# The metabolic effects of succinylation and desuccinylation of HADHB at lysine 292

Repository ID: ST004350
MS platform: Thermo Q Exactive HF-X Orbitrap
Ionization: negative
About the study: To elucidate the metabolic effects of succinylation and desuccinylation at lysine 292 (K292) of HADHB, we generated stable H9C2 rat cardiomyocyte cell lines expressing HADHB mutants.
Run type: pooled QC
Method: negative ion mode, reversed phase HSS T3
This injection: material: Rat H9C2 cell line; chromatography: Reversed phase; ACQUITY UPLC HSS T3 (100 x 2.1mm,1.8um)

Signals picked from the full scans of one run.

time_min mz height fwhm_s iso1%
8.90 216.853 1.1e6 6 -
8.90 119.946 9.9e5 7 -
8.90 198.931 8.3e5 8 -
8.90 154.974 7.3e5 24 -
8.90 323.027 6.6e5 15 -
8.90 131.915 5.2e5 7 -
8.90 161.912 4.9e5 5 -
8.90 158.930 4.5e5 5 -
8.91 523.942 8.3e5 26 -
8.91 219.855 6.6e5 14 -
8.91 392.120 6.2e5 28 -
8.91 159.964 5.1e5 18 -
8.91 101.019 4.7e5 7 -
8.92 506.917 7.9e5 19 -
8.92 165.018 6.4e5 19 -
8.92 96.975 6.3e5 13 -
8.92 274.473 5.4e5 15 -
8.93 294.981 5.1e5 14 -
8.94 106.040 3.4e6 3 -
8.94 83.024 2.9e6 3 -
8.94 116.917 7.6e5 5 -
8.94 155.034 4.9e5 10 -
8.94 148.043 4.6e5 14 -
8.96 294.480 3.1e6 17 -
8.96 273.474 2.0e6 19 -
8.96 627.919 6.3e5 23 -
8.97 154.927 2.2e6 43 -
8.97 156.924 8.9e5 23 -
8.97 188.984 6.9e5 27 -
8.97 301.943 6.0e5 19 -
8.97 262.959 5.5e5 13 -
8.98 255.028 7.2e5 19 -
9.01 187.860 2.8e6 19 -
9.01 164.835 1.7e6 43 -
9.01 181.946 6.5e5 19 -
9.02 282.966 2.4e6 22 -
9.02 524.928 2.0e6 28 -
9.02 549.952 6.7e5 20 -
9.02 206.934 5.5e5 37 -
9.02 209.932 5.0e5 25 -
9.02 158.846 4.5e5 33 -
9.02 408.939 4.4e5 6 -
9.03 216.928 1.5e6 47 -
9.03 140.994 1.5e6 41 -
9.03 290.933 6.7e5 16 -
9.03 200.954 4.5e5 26 -
9.03 146.024 4.5e5 10 -
9.04 261.961 1.9e6 23 -
9.04 211.905 8.2e5 13 -
9.04 309.458 5.2e5 21 -
9.04 330.445 4.7e5 8 -
9.06 181.008 5.6e6 33 6
9.06 235.949 1.0e6 20 -
9.06 284.842 9.1e5 36 -
9.06 225.933 7.1e5 26 -
9.06 422.931 4.4e5 17 -
9.07 406.935 6.7e5 21 -
9.07 260.974 5.8e5 21 -
9.08 310.834 8.4e5 25 -
9.08 213.017 7.4e5 17 -
9.08 116.917 7.4e5 12 -
9.08 763.600 5.0e5 6 -
9.08 819.601 4.8e5 4 -
9.09 313.457 1.1e6 25 -
9.09 292.913 1.0e6 29 -
9.11 308.957 2.0e6 39 -
9.11 289.009 1.1e6 25 -
9.11 332.899 9.0e5 21 -
9.11 244.898 5.3e5 34 -
9.11 268.869 4.5e5 38 -
9.12 237.091 4.7e5 17 -
9.13 138.998 1.5e6 33 -
9.13 230.868 6.3e5 21 -
9.13 224.839 5.0e5 28 -
9.13 579.024 4.5e5 15 -
9.13 207.933 4.4e5 8 -
9.14 188.862 8.6e5 28 -
9.14 119.038 5.8e5 10 -
9.14 179.840 5.5e5 29 -
9.14 190.964 5.2e5 39 -
9.14 203.886 4.7e5 25 -
9.16 196.894 2.8e6 30 -
9.16 83.024 2.7e6 4 -
9.16 189.857 1.9e6 19 -
9.16 222.842 7.8e5 36 -
9.16 159.878 7.2e5 16 -
9.16 161.874 5.6e5 10 -
9.16 286.840 4.4e5 26 -
9.17 144.110 1.4e6 52 -
9.17 215.198 9.7e5 61 -
9.17 364.926 8.1e5 25 -
9.17 214.879 7.5e5 18 -
9.18 106.040 4.1e6 4 -
9.18 308.887 1.0e6 33 -
9.19 214.905 5.0e5 24 -
9.19 384.870 4.6e5 26 -
9.21 160.141 1.3e6 56 -
9.27 252.490 1.2e6 32 -
9.28 327.934 5.0e5 12 -
9.29 87.044 1.1e6 54 -
9.33 91.029 9.0e5 5 -
9.33 136.051 5.9e5 4 -
9.33 576.906 5.7e5 49 -
9.36 271.939 5.2e5 31 -
9.43 103.039 1.2e6 43 -
9.44 96.008 1.0e6 18 -
9.44 148.051 5.1e5 5 -
9.48 96.977 6.1e5 4 -
9.56 283.454 1.0e6 31 -
9.68 87.044 8.8e5 3 -
9.71 576.913 4.4e5 10 -
9.74 137.003 4.9e5 29 -
